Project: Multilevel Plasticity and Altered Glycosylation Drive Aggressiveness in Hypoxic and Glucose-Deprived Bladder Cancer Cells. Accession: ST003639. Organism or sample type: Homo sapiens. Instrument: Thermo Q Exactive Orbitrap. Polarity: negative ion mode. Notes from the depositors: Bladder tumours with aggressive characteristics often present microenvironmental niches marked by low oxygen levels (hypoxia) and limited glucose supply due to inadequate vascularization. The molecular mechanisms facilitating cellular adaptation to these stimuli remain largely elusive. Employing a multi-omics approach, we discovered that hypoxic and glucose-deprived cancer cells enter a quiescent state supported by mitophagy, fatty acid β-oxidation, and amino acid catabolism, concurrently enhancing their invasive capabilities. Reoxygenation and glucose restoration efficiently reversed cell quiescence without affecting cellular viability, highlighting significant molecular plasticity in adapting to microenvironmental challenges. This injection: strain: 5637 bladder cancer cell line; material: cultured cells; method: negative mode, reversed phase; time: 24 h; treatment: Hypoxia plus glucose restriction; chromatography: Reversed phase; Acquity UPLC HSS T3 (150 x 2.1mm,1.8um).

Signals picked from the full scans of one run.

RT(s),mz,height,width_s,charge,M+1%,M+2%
431,259.9343,2.0e5,215,-,-,-
431,174.9486,1.2e5,69,-,-,-
431,322.9177,9.2e4,103,-,-,-
431,189.8720,7.3e4,59,-,-,-
431,518.8335,6.6e4,43,-,-,-
431,353.8711,6.6e4,57,-,-,-
431,211.9468,6.2e4,61,-,-,-
431,75.0076,5.6e4,17,-,-,-
431,337.8925,4.8e4,26,-,-,-
432,470.3501,4.0e5,7,1,40,-
432,243.1971,2.4e5,7,-,-,-
432,247.8728,2.2e5,205,-,-,-
432,176.9615,1.7e5,9,-,-,-
432,526.3167,1.4e5,5,-,-,-
432,188.0927,1.2e5,7,-,-,-
432,564.3330,1.1e5,5,-,-,-
432,327.2552,1.0e5,12,-,-,-
432,163.8723,5.4e4,12,-,-,-
432,240.8559,4.9e4,14,-,-,-
434,588.3328,3.8e5,7,-,-,-
434,215.1654,8.3e4,5,-,-,-
434,173.9572,5.3e4,28,-,-,-
435,176.9688,9.1e4,188,-,-,-
435,163.9509,8.1e4,87,-,-,-
435,293.1767,7.0e4,18,-,-,-
435,360.9710,6.2e4,9,-,-,-
435,112.9782,5.5e4,14,-,-,-
435,193.9594,5.4e4,12,-,-,-
436,311.8770,9.8e4,117,-,-,-
436,113.0235,6.3e4,14,-,-,-
438,393.2509,4.1e5,7,-,-,-
438,293.1405,3.3e5,8,-,-,-
438,221.0821,5.9e4,9,-,-,-
438,188.9715,5.7e4,21,-,-,-
438,308.8862,5.2e4,11,-,-,-
438,210.9922,5.0e4,11,-,-,-
439,524.2801,5.7e5,7,1,30,-
439,310.9320,8.0e4,150,-,-,-
440,476.2798,2.0e5,7,-,-,-
440,375.8168,6.0e4,16,-,-,-
440,273.0666,5.9e4,33,-,-,-
442,612.3329,3.0e5,7,-,-,-
442,310.9032,5.3e4,16,-,-,-
443,317.0701,4.1e5,5,-,-,-
443,564.3326,2.7e5,8,-,-,-
443,324.0316,1.7e5,5,-,-,-
443,318.0880,1.6e5,7,-,-,-
443,431.0564,1.6e5,5,-,-,-
443,285.1204,1.6e5,7,-,-,-
443,316.0732,1.5e5,7,-,-,-
443,279.1610,1.5e5,7,-,-,-
443,447.0285,1.4e5,5,-,-,-
443,291.0691,1.3e5,5,-,-,-
443,369.0857,8.5e4,5,-,-,-
443,112.9906,5.3e4,28,-,-,-
443,146.9077,5.1e4,15,-,-,-
444,229.1448,5.0e5,7,-,-,-
444,187.8539,1.2e5,30,-,-,-
444,269.2495,9.6e4,15,-,-,-
444,458.3503,7.5e4,11,-,-,-
444,688.4953,5.6e4,18,-,-,-
446,286.9771,2.3e5,15,-,-,-
446,187.8523,1.1e5,53,-,-,-
446,189.8490,7.4e4,103,-,-,-
446,229.1813,6.7e4,11,-,-,-
446,189.8508,6.1e4,20,-,-,-
447,510.3217,1.8e5,9,-,-,-
447,311.2238,1.3e5,5,-,-,-
447,189.8728,6.3e4,26,-,-,-
447,181.8528,6.2e4,56,-,-,-
447,162.8503,5.0e4,17,-,-,-
447,161.9131,5.0e4,17,-,-,-
448,172.8297,4.7e5,143,-,-,-
448,222.8506,1.4e5,219,-,-,-
448,174.9692,1.3e5,36,-,-,-
448,146.9752,6.0e4,55,-,-,-
448,146.9229,5.1e4,9,-,-,-
448,306.8701,5.0e4,17,-,-,-
448,467.8356,4.8e4,7,-,-,-
450,199.8496,5.1e5,191,-,-,-
450,214.8760,1.3e5,28,-,-,-
450,265.8518,1.0e5,175,-,-,-
450,164.8739,8.4e4,111,-,-,-
450,160.8530,5.4e4,29,-,-,-
450,129.0913,5.4e4,107,-,-,-
450,214.8911,5.2e4,5,-,-,-
451,294.8867,2.7e5,178,-,-,-
451,452.2799,1.9e5,7,-,-,-
451,272.9600,6.0e4,58,-,-,-
451,187.9293,5.7e4,33,-,-,-
451,87.9242,5.7e4,12,-,-,-
451,191.8621,5.6e4,28,-,-,-
452,245.9848,4.9e5,113,-,-,-
452,176.8259,6.9e4,107,-,-,-
452,353.8955,6.4e4,68,-,-,-
452,146.0241,5.9e4,22,-,-,-
452,171.8339,5.8e4,37,-,-,-
452,316.0184,5.6e4,5,-,-,-
452,280.9056,4.9e4,42,-,-,-
453,552.3327,1.4e5,8,-,-,-
453,138.8594,1.4e5,199,-,-,-
453,75.0076,6.2e4,42,-,-,-
453,293.2131,5.8e4,5,-,-,-
453,451.8632,5.1e4,22,-,-,-
455,557.3225,1.8e5,4,-,-,-
455,338.8955,1.2e5,114,-,-,-
455,195.8740,6.2e4,9,-,-,-
455,339.8397,5.1e4,9,-,-,-
456,174.9482,1.2e5,64,-,-,-
456,189.8489,6.9e4,34,-,-,-
456,194.9564,5.5e4,17,-,-,-
456,221.0821,5.4e4,19,-,-,-
456,112.9904,5.3e4,20,-,-,-
456,273.0666,5.2e4,29,-,-,-
457,526.2955,4.0e5,5,1,32,-
457,323.2237,3.2e5,7,-,-,-
457,173.8310,5.6e4,17,-,-,-
457,157.0234,5.1e4,25,-,-,-
459,317.2132,3.3e5,7,-,-,-
459,452.3160,1.4e5,9,-,-,-
459,174.9493,1.1e5,24,-,-,-
459,235.9729,7.5e4,150,-,-,-
460,315.8343,8.3e4,107,-,-,-
460,257.2128,5.6e4,7,-,-,-
460,185.0817,4.3e4,30,-,-,-
461,185.8452,5.8e5,102,-,-,-
461,208.9610,2.2e5,197,-,-,-
461,614.3482,2.1e5,5,-,-,-
461,191.8427,7.0e4,57,-,-,-
461,104.9529,5.5e4,141,-,-,-
461,129.0185,5.3e4,13,-,-,-
461,266.8860,4.9e4,7,-,-,-
461,161.9479,4.9e4,7,-,-,-
461,310.9033,4.9e4,15,-,-,-
463,271.2288,4.6e5,20,1,21,-
463,226.9092,8.5e4,113,-,-,-
464,241.1814,1.4e5,8,-,-,-
464,338.9198,1.2e5,186,-,-,-
464,263.1660,1.1e5,5,-,-,-
464,183.1024,6.7e4,134,-,-,-
464,210.9923,5.1e4,61,-,-,-
464,161.9132,4.6e4,7,-,-,-
465,178.8429,4.1e5,190,-,-,-
465,180.8400,3.2e5,179,-,-,-
465,746.5160,1.5e5,124,-,-,-
465,788.5494,1.1e5,202,1,44,-
465,714.5107,1.1e5,104,-,-,-
465,764.5261,8.4e4,122,-,-,-
465,168.9198,4.6e4,15,-,-,-
467,158.8462,4.2e5,119,-,-,-
467,174.8286,1.9e5,126,-,-,-
467,502.2957,1.7e5,7,-,-,-
467,187.8696,8.4e4,15,-,-,-
468,144.1023,2.6e5,7,-,-,-
468,188.0926,2.0e5,7,-,-,-
468,602.3243,1.7e5,7,-,-,-
468,243.1607,1.2e5,5,-,-,-
468,428.3760,1.0e5,5,-,-,-
468,182.8369,7.3e4,63,-,-,-
468,182.9967,5.2e4,22,-,-,-
468,178.9201,5.1e4,17,-,-,-
468,169.9284,4.5e4,7,-,-,-
469,152.9025,2.6e5,207,-,-,-
469,426.3604,1.5e5,7,-,-,-
469,240.8558,6.4e4,58,-,-,-
469,194.9564,6.3e4,60,-,-,-
469,113.0235,5.4e4,40,-,-,-
469,157.8626,5.0e4,20,-,-,-
469,187.9293,4.6e4,16,-,-,-
471,557.3228,5.6e5,7,1,30,-
471,530.3037,4.2e5,5,1,25,22
471,178.8399,2.4e5,171,-,-,-
471,220.8535,2.4e5,169,-,-,-
471,670.2908,1.9e5,5,-,-,-
471,608.3206,1.6e5,5,-,-,-
471,590.3485,1.6e5,8,-,-,-
471,238.8588,9.3e4,131,-,-,-
471,114.0011,7.1e4,183,-,-,-
471,171.0196,4.7e4,40,-,-,-
471,362.8741,4.3e4,16,-,-,-
472,344.9579,6.4e4,135,-,-,-
473,166.8328,2.2e5,99,-,-,-
473,257.2129,9.8e4,9,-,-,-
473,174.9493,8.5e4,12,-,-,-
473,255.1972,8.4e4,61,-,-,-
473,553.3647,6.5e4,5,-,-,-
473,131.0355,5.8e4,25,-,-,-
473,117.0189,4.8e4,35,-,-,-
473,263.8775,4.3e4,9,-,-,-
475,716.5264,1.4e5,123,1,52,-
475,232.9152,1.2e5,196,-,-,-
475,885.5526,7.8e4,154,-,-,-
475,173.8310,5.9e4,12,-,-,-
475,122.0320,5.2e4,147,-,-,-
475,334.8660,4.3e4,16,-,-,-
476,246.8870,1.2e5,193,-,-,-
476,146.9711,5.8e4,19,-,-,-
476,112.9886,5.5e4,9,-,-,-
476,191.8621,5.1e4,13,-,-,-
476,146.0239,4.6e4,119,-,-,-
477,583.3386,2.1e5,7,-,-,-
477,296.9824,2.0e5,102,-,-,-
477,219.8456,1.5e5,210,-,-,-
477,180.9233,1.1e5,99,-,-,-
477,752.5368,7.0e4,137,-,-,-
477,502.8608,6.4e4,11,-,-,-
477,688.4939,5.1e4,20,-,-,-
479,187.8694,6.2e4,8,-,-,-
479,356.9257,5.7e4,40,-,-,-
479,320.9031,5.3e4,16,-,-,-
479,422.8853,4.9e4,43,-,-,-
480,221.8427,1.1e5,177,-,-,-
480,354.8947,5.7e4,7,-,-,-
480,160.8347,4.6e4,32,-,-,-
481,159.8690,2.3e5,95,-,-,-
481,451.1526,2.3e5,5,-,-,-
481,723.5216,1.0e5,125,-,-,-
481,122.9747,4.6e4,11,-,-,-
483,169.8736,1.8e5,85,-,-,-
483,146.9703,5.6e4,77,-,-,-
483,790.5613,5.2e4,5,-,-,-
483,311.2239,4.6e4,8,-,-,-
484,161.8419,2.8e5,100,-,-,-
484,478.3314,2.6e5,17,1,26,-
484,243.1607,1.8e5,5,-,-,-
484,317.8313,7.3e4,88,-,-,-
485,176.8430,5.9e5,193,-,-,-
485,269.2130,5.2e5,19,1,19,-
485,438.3011,2.5e5,7,-,-,-
485,315.1137,2.0e5,9,-,-,-
485,185.1545,1.9e5,7,-,-,-
485,193.8394,7.2e4,126,-,-,-
487,608.2540,1.1e5,5,-,-,-
487,182.9210,8.4e4,69,-,-,-
487,205.1598,4.9e4,19,-,-,-
488,722.5181,2.2e5,121,-,-,-
488,243.1970,1.4e5,7,-,-,-
489,171.8707,1.3e5,103,-,-,-
491,696.3068,1.4e5,8,-,-,-
491,634.3358,1.3e5,8,-,-,-
491,125.8833,1.3e5,80,-,-,-
491,506.3258,7.1e4,5,-,-,-
491,273.0665,4.4e4,7,-,-,-
491,146.9229,4.4e4,29,-,-,-
492,583.3384,5.0e5,8,1,33,-
492,556.3192,3.4e5,8,1,30,28
492,182.9798,8.9e4,50,-,-,-
492,221.0822,5.2e4,60,-,-,-
493,526.3535,2.9e5,7,1,27,-
495,127.8804,9.1e4,128,-,-,-
495,747.5210,8.7e4,112,-,-,-
495,126.9044,4.4e4,46,-,-,-
495,861.5539,4.1e4,12,-,-,-
496,742.5420,2.1e5,134,-,-,-
496,528.3114,1.5e5,5,-,-,-
497,207.8368,1.5e5,49,-,-,-
497,749.5187,9.4e4,154,-,-,-
497,541.3272,6.7e4,8,-,-,-
497,293.2133,5.6e4,11,-,-,-
499,524.3373,5.4e5,13,1,26,-
499,295.1307,3.4e5,5,-,-,-
499,255.8228,3.1e5,48,-,-,-
499,197.8078,1.7e5,29,-,-,-
499,209.8338,5.9e4,32,-,-,-
499,130.9566,5.2e4,100,-,-,-
499,887.5679,4.4e4,25,-,-,-
500,257.8199,3.0e5,52,-,-,-
500,205.8396,1.7e5,48,-,-,-
500,195.8108,1.2e5,29,-,-,-
500,259.8169,1.1e5,47,-,-,-
500,112.9866,1.1e5,16,-,-,-
500,209.8705,9.0e4,96,-,-,-
500,171.8882,7.3e4,153,-,-,-
500,700.5312,6.7e4,88,-,-,-
501,852.5791,8.2e4,156,-,-,-
501,117.0196,5.7e4,35,-,-,-
501,276.9248,4.9e4,51,-,-,-
503,317.2131,1.4e5,4,-,-,-
503,474.9648,8.3e4,12,-,-,-
503,174.9494,6.9e4,36,-,-,-
503,257.2129,5.4e4,15,-,-,-
503,193.9594,5.3e4,24,-,-,-
503,280.9836,5.2e4,9,-,-,-
503,249.9055,5.1e4,49,-,-,-
504,146.9612,5.1e5,22,-,-,-
504,416.3396,9.0e4,5,-,-,-
504,247.1709,8.6e4,24,-,-,-
504,537.3691,7.4e4,8,-,-,-
504,313.2396,6.3e4,5,-,-,-
504,255.1972,6.0e4,31,-,-,-
504,130.9947,4.7e4,11,-,-,-
504,215.8691,4.6e4,15,-,-,-
505,249.1541,1.2e5,17,-,-,-
505,291.1611,1.0e5,7,-,-,-
505,182.9800,9.0e4,17,-,-,-
505,199.8050,7.3e4,33,-,-,-
505,112.9888,5.6e4,20,-,-,-
505,173.8855,4.8e4,55,-,-,-
505,789.5529,4.4e4,43,-,-,-
507,462.3006,3.3e5,9,1,23,-
507,159.8447,2.1e5,55,-,-,-
507,173.9573,4.4e4,40,-,-,-
507,191.8427,4.3e4,15,-,-,-
508,277.1453,5.2e5,7,1,19,-
508,182.9965,8.5e4,59,-,-,-
508,790.5992,7.1e4,144,-,-,-
508,341.2132,5.8e4,5,-,-,-
508,223.0287,5.6e4,18,-,-,-
508,319.1924,5.3e4,20,-,-,-
508,130.0502,4.3e4,89,-,-,-
509,343.1713,1.0e5,7,-,-,-
509,149.9939,4.2e4,24,-,-,-
511,321.2445,1.5e5,11,-,-,-
511,163.8969,1.4e5,46,-,-,-
511,554.3476,7.6e4,7,-,-,-
511,147.9621,7.0e4,137,-,-,-
512,173.9258,2.0e5,31,-,-,-
512,146.9714,6.4e4,81,-,-,-
512,807.5892,4.7e4,130,-,-,-
512,130.9965,4.5e4,18,-,-,-
512,854.5937,4.2e4,138,-,-,-
513,271.2288,3.6e5,8,-,-,-
513,277.1817,1.3e5,16,-,-,-
513,148.9695,1.2e5,154,-,-,-
513,235.1707,1.1e5,7,-,-,-
513,157.0234,4.2e4,119,-,-,-
515,297.2444,1.8e5,21,-,-,-
515,177.9027,9.8e4,42,-,-,-
515,743.5461,9.2e4,123,-,-,-
516,182.9805,1.1e5,19,-,-,-
516,315.0411,6.9e4,12,-,-,-
516,112.9805,5.9e4,60,-,-,-
516,222.8562,5.5e4,66,-,-,-
516,827.5661,5.0e4,99,-,-,-
516,168.0021,4.8e4,69,-,-,-
517,550.3533,8.2e4,15,-,-,-
517,165.8940,4.8e4,38,-,-,-
517,183.0544,4.7e4,100,-,-,-
519,243.1970,8.7e4,12,-,-,-
519,283.2287,4.1e4,80,-,-,-
520,198.9075,1.6e5,136,-,-,-
520,171.9466,1.3e5,57,-,-,-
520,182.9805,9.9e4,32,-,-,-
520,117.0196,6.5e4,27,-,-,-
521,197.9631,3.8e5,67,-,-,-
521,261.1867,7.6e4,16,-,-,-
521,113.0234,5.1e4,122,-,-,-
523,201.8495,3.0e5,165,-,-,-
523,203.8462,1.2e5,125,-,-,-
523,229.9978,1.2e5,167,-,-,-
523,103.9723,8.1e4,102,-,-,-
523,200.9047,6.0e4,70,-,-,-
523,141.8913,5.1e4,5,-,-,-
523,790.5616,4.7e4,92,-,-,-
524,319.2287,5.6e4,14,-,-,-
524,257.1765,5.4e4,31,-,-,-
525,830.5952,3.5e5,150,1,59,-
525,343.2288,1.0e5,7,-,-,-
525,345.2445,8.8e4,7,-,-,-
525,826.5637,8.3e4,153,-,-,-
525,319.1002,7.9e4,5,-,-,-
525,850.5638,5.5e4,98,-,-,-
525,270.2163,5.5e4,8,-,-,-
525,884.5409,5.1e4,113,-,-,-
527,750.5314,5.0e5,181,1,50,-
527,329.1293,4.9e5,7,-,-,-
527,119.9461,3.7e5,139,-,-,-
527,166.9933,2.0e5,187,-,-,-
527,267.1585,1.8e5,5,-,-,-
527,205.1598,1.5e5,7,-,-,-
527,346.1194,1.4e5,5,-,-,-
527,313.1517,1.3e5,5,-,-,-
527,318.0703,9.3e4,5,-,-,-
527,397.1167,9.0e4,5,-,-,-
527,744.5552,6.2e4,91,-,-,-
527,857.5213,4.5e4,97,-,-,-
527,149.0094,4.4e4,7,-,-,-
528,129.9905,4.5e5,118,-,-,-
528,480.3112,3.3e5,7,1,24,-
528,450.3005,1.2e5,8,-,-,-
528,749.5797,8.7e4,148,-,-,-
528,833.6116,5.8e4,70,-,-,-
528,224.8560,5.1e4,51,-,-,-
530,347.1727,3.7e5,5,-,-,-
530,261.1503,1.2e5,5,-,-,-
530,257.2129,9.6e4,7,-,-,-
530,878.5942,4.5e4,81,-,-,-
530,824.5470,4.4e4,88,-,-,-
531,778.5569,1.7e5,153,1,37,-
532,271.2288,2.8e5,7,-,-,-
532,762.5688,4.9e4,97,-,-,-
534,181.9892,2.4e5,54,-,-,-
534,174.0016,2.4e5,58,-,-,-
534,182.9299,9.2e4,63,-,-,-
534,157.0112,6.5e4,110,-,-,-
534,248.9610,5.0e4,34,-,-,-
534,103.9756,4.9e4,49,-,-,-
535,183.9917,4.2e5,184,1,15,-
535,295.2287,1.9e5,15,-,-,-
535,568.3641,1.6e5,8,-,-,-
